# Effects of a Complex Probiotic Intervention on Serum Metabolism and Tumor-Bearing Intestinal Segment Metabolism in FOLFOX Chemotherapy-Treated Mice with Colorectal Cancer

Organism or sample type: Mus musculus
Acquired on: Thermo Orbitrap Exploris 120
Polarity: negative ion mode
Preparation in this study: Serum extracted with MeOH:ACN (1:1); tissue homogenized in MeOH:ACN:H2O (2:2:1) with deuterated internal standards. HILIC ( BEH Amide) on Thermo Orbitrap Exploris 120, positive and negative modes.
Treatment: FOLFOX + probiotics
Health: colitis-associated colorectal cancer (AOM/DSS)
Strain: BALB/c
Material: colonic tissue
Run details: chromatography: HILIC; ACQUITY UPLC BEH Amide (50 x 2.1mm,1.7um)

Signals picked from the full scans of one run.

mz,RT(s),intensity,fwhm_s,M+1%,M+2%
219.174,29,2.4e5,39,-,-
202.050,29,2.3e5,4,-,-
129.091,29,1.5e6,4,-,-
215.164,29,1.4e6,5,-,-
83.025,29,7.5e5,11,-,-
253.063,29,6.8e5,13,23,-
313.237,29,3.6e5,9,-,-
484.274,29,2.9e5,10,-,-
147.066,29,2.5e5,5,-,-
599.281,30,9.3e5,3,28,-
279.613,30,6.1e5,5,32,-
395.045,30,5.9e5,6,-,-
509.150,30,4.1e5,4,-,-
625.297,30,4.0e5,3,-,-
349.076,30,3.5e5,4,-,-
682.305,30,3.4e5,3,-,-
270.927,30,3.1e5,2,-,-
388.178,30,3.0e5,5,-,-
89.028,30,2.4e5,5,-,-
279.028,30,1.6e5,6,-,-
517.921,30,1.4e5,4,-,-
257.027,30,1.5e6,4,-,-
90.027,30,1.4e6,5,-,-
135.029,30,1.3e6,5,-,-
210.985,30,1.2e6,5,-,-
666.287,30,9.7e5,5,34,-
644.936,30,8.3e5,4,27,-
591.007,30,8.2e5,3,-,-
273.001,30,7.8e5,4,-,-
673.282,30,7.7e5,5,-,-
309.986,30,6.9e5,5,-,-
531.297,30,6.2e5,7,-,-
840.955,30,6.2e5,3,-,-
124.971,30,5.9e5,13,-,-
239.016,30,5.7e5,4,-,-
948.578,30,4.7e5,6,52,-
444.082,30,4.6e5,3,-,-
541.226,30,4.6e5,5,-,-
937.524,30,4.2e5,5,-,-
254.990,30,4.1e5,4,-,-
226.959,30,3.9e5,4,-,-
216.944,30,3.1e5,5,-,-
699.296,30,3.0e5,5,-,-
91.028,30,3.0e5,5,-,-
194.990,30,3.0e5,4,-,-
89.020,30,2.9e5,5,-,-
515.193,30,2.8e5,3,-,-
181.011,30,2.7e5,7,-,-
1138.587,30,2.6e5,3,-,-
246.074,30,2.4e5,5,-,-
947.565,30,2.3e5,5,-,-
697.282,30,2.2e5,5,-,-
834.945,30,2.2e5,3,-,-
196.985,30,2.1e5,3,-,-
114.936,30,2.1e5,4,-,-
956.546,30,2.1e5,4,-,-
979.518,30,2.0e5,4,-,-
498.973,30,2.0e5,4,-,-
922.563,30,1.9e5,5,-,-
286.934,30,1.8e5,4,-,-
955.515,30,1.8e5,4,-,-
1160.572,30,1.7e5,3,-,-
248.033,30,1.7e5,5,-,-
719.294,30,1.7e5,3,-,-
244.137,30,1.7e5,3,-,-
975.598,30,1.6e5,5,-,-
344.626,30,1.3e5,4,-,-
79.957,31,1.3e6,46,-,-
251.999,31,5.4e5,5,-,-
111.947,31,5.4e5,18,-,-
214.995,31,5.3e5,5,-,-
143.991,31,5.0e5,9,-,-
423.236,31,4.6e5,4,-,-
359.185,31,2.1e5,3,-,-
385.000,31,2.1e5,3,-,-
426.211,31,2.1e5,3,-,-
485.972,31,2.0e5,4,-,-
120.020,31,1.7e5,7,-,-
215.001,31,1.5e5,6,-,-
174.055,32,8.7e5,3,-,-
538.081,32,7.7e5,3,-,-
201.996,32,6.6e5,5,-,-
168.102,32,5.3e5,3,-,-
271.006,32,3.6e5,5,-,-
501.947,32,3.5e5,4,-,-
217.970,32,3.3e5,5,-,-
198.933,32,2.9e5,5,-,-
159.965,32,2.4e5,5,-,-
127.076,32,2.2e5,3,-,-
312.253,32,1.5e5,3,-,-
207.050,33,6.5e5,5,-,-
201.025,33,6.0e5,11,-,-
175.024,33,4.3e5,4,-,-
185.117,33,3.3e5,11,-,-
378.988,33,3.1e5,4,-,-
114.055,33,2.6e5,13,-,-
315.253,33,2.4e5,6,-,-
445.294,33,2.3e5,5,-,-
137.024,33,1.9e5,9,-,-
980.542,33,1.5e5,3,-,-
415.178,33,1.5e5,3,-,-
187.133,33,4.9e5,7,-,-
381.030,33,4.7e5,3,-,-
946.563,33,4.3e5,5,-,-
350.084,33,3.6e5,5,-,-
511.166,33,3.5e5,7,-,-
445.089,33,3.1e5,5,-,-
974.592,33,2.8e5,15,-,-
532.300,33,2.2e5,5,-,-
380.044,33,1.5e5,5,-,-
226.995,34,8.3e5,4,-,-
193.022,34,7.8e5,2,-,-
132.074,34,3.8e5,20,-,-
952.514,34,3.3e5,5,-,-
257.077,34,3.1e5,3,-,-
194.049,34,3.0e5,3,-,-
496.271,34,2.7e5,4,-,-
137.986,34,2.1e5,9,-,-
177.990,34,1.4e5,8,-,-
998.593,34,1.3e6,4,51,18
442.242,34,1.0e6,3,22,-
281.574,34,9.8e5,4,27,-
944.608,34,9.3e5,3,-,-
302.062,34,6.9e5,3,-,-
962.538,34,6.7e5,5,-,-
416.229,34,4.9e5,3,-,-
1022.593,34,4.6e5,3,-,-
996.577,34,4.3e5,5,49,-
241.071,34,2.6e5,3,-,-
228.992,34,2.1e5,3,-,-
336.147,34,2.1e5,3,-,-
131.993,34,2.0e5,26,-,-
379.247,35,1.4e6,5,24,-
848.578,35,8.2e5,4,56,-
918.591,35,7.6e5,3,-,-
82.945,35,4.5e5,3,-,-
982.597,35,4.5e5,4,54,-
827.552,35,3.8e5,3,-,-
364.178,35,3.7e5,5,-,-
270.206,35,3.7e5,3,-,-
916.579,35,3.6e5,3,61,-
151.039,35,2.7e5,7,-,-
283.190,35,1.3e5,3,-,-
894.620,36,1.5e6,3,46,-
80.279,36,1.4e6,2,-,-
890.588,36,1.3e6,3,46,-
850.593,36,1.2e6,4,56,-
798.540,36,8.8e5,3,54,-
145.086,36,8.5e5,5,-,-
896.637,36,8.2e5,3,48,-
147.011,36,8.0e5,6,-,-
964.552,36,6.6e5,7,48,-
888.573,36,5.9e5,3,75,-
936.522,36,5.4e5,12,-,-
479.276,36,5.3e5,15,-,-
978.567,36,4.1e5,5,-,-
855.583,36,3.4e5,5,-,-
187.097,36,3.2e5,9,-,-
994.563,36,2.3e5,9,58,-
657.859,36,2.1e5,5,-,-
201.149,36,1.9e5,7,-,-
175.097,36,1.5e5,5,-,-
826.594,36,1.4e6,4,44,-
760.525,36,1.3e6,3,50,-
241.082,36,1.2e6,3,-,-
85.837,36,1.1e6,3,-,-
952.551,36,1.0e6,3,-,-
963.568,36,1.0e6,4,-,-
954.566,36,9.9e5,4,84,-
83.281,36,7.7e5,3,-,-
145.050,36,7.3e5,4,-,-
96.512,36,6.8e5,3,-,-
142.060,36,6.4e5,3,-,-
970.561,36,6.3e5,10,52,-
85.948,36,5.8e5,3,-,-
961.552,36,5.3e5,3,-,-
301.103,36,5.3e5,3,-,-
659.873,36,4.9e5,4,73,-
86.061,36,4.9e5,3,-,-
965.587,36,4.5e5,4,-,-
83.505,36,4.2e5,3,-,-
209.031,36,4.1e5,7,-,-
810.505,36,3.6e5,4,56,-
96.624,36,3.5e5,3,-,-
966.576,36,3.5e5,9,-,-
321.090,36,3.3e5,7,-,-
854.584,36,3.3e5,5,-,-
1126.764,36,3.2e5,3,-,-
86.172,36,2.8e5,3,-,-
341.083,36,2.7e5,3,-,-
213.112,36,2.6e5,5,-,-
809.505,36,2.2e5,5,-,-
658.866,36,2.0e5,5,-,-
201.112,36,1.9e5,5,-,-
96.288,36,1.9e5,3,-,-
260.033,36,1.8e5,11,-,-
179.055,36,1.5e5,5,-,-
80.391,37,1.4e6,5,-,-
83.058,37,1.4e6,4,-,-
928.551,37,1.3e6,4,-,-
